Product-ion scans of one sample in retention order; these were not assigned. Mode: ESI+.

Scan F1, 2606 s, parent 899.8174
745.8174 1.00
746.8065 0.36
881.8450 0.17
527.5746 0.12
883.0293 0.06
825.7242 0.05
747.9057 0.05

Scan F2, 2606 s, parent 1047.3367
993.9769 1.00
966.3972 0.95
1002.4200 0.74
967.3864 0.61
958.1614 0.54
958.7761 0.47
553.3417 0.40
1040.5607 0.33
1001.5830 0.32
1004.7800 0.30
537.5554 0.26
1027.5327 0.22
454.3965 0.22
383.3375 0.21

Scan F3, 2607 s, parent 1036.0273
879.7923 1.00
1015.8203 0.97
941.8176 0.65
1016.7944 0.26
879.0212 0.24
880.7520 0.21
942.7530 0.15
1015.1964 0.14
940.9319 0.12
877.8813 0.08
309.0191 0.06
291.1481 0.06
1017.7871 0.06
881.8720 0.05

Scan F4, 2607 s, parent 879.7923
725.7708 1.00
805.6837 0.77
861.6078 0.68
724.8497 0.61
374.4490 0.49
527.6016 0.41
358.3467 0.38
373.4409 0.30
506.5498 0.29
529.4333 0.27
804.5197 0.25
528.4956 0.23
443.4071 0.22
580.5989 0.21

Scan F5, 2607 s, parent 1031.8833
877.8036 1.00
1013.8315 0.91
939.7631 0.59
878.8683 0.25
1014.7714 0.22
940.7966 0.14
309.1084 0.07
291.1874 0.06
995.5549 0.05

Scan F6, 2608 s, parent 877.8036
723.5628 1.00
803.8091 0.71
527.5483 0.63
373.4576 0.55
357.4316 0.49
427.5062 0.28
724.6763 0.21
579.6643 0.21
804.9169 0.20
859.8044 0.20
211.1049 0.17
597.7313 0.16
509.5677 0.14
598.8474 0.08

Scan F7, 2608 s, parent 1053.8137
899.8928 1.00
900.8572 0.54
1035.9160 0.39
961.8667 0.37
331.1065 0.19
1036.8824 0.19
962.8538 0.18
1051.4183 0.16
825.7906 0.14
1050.6749 0.13
826.8112 0.07
901.9575 0.06
745.8283 0.05

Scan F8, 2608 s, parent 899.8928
745.8282 1.00
746.8113 0.41
881.9149 0.12
527.4326 0.10
882.9550 0.07
825.7610 0.05

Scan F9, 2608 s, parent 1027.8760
947.1009 1.00
983.3680 0.93
982.5761 0.79
947.7776 0.55
948.3792 0.39
515.3094 0.14
984.3597 0.12
628.4136 0.12
858.7221 0.10
1008.8404 0.08
929.4932 0.08
769.3848 0.08
864.6329 0.07
698.4853 0.07

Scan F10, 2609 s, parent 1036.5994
1015.8374 1.00
879.8018 0.89
982.9018 0.84
941.6223 0.74
947.3497 0.71
880.7477 0.33
1016.8062 0.31
879.0511 0.21
1018.2647 0.20
942.7576 0.17
515.4698 0.08
878.0305 0.07
1015.2316 0.06
881.7781 0.06

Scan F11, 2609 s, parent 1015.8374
291.1130 1.00
997.6438 0.79
861.9255 0.52
292.1160 0.36
998.6785 0.26
861.1649 0.20
293.1589 0.18
347.1891 0.17
862.9081 0.16
941.6594 0.10
211.0367 0.09
805.6741 0.07
940.7603 0.06
572.3691 0.06

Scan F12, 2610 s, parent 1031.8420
877.7819 1.00
1013.8093 0.92
939.7573 0.62
878.7625 0.21
1014.7774 0.21
940.8477 0.14
291.1546 0.07
309.1174 0.06
995.6033 0.04

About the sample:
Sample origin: Natrarchaeobius chitinivorans
Instrument: LTQ XL
Setting: hypersaline lake isolate
Material: archaeal biomass lipid extract
Dataset: Lipidome of archaea From Hypersaline Lakes2
Tags: amylolytic natronoarchaea, sulfur-respiring haloarchaea, hypersaline lakes, lipids, archaea
MassIVE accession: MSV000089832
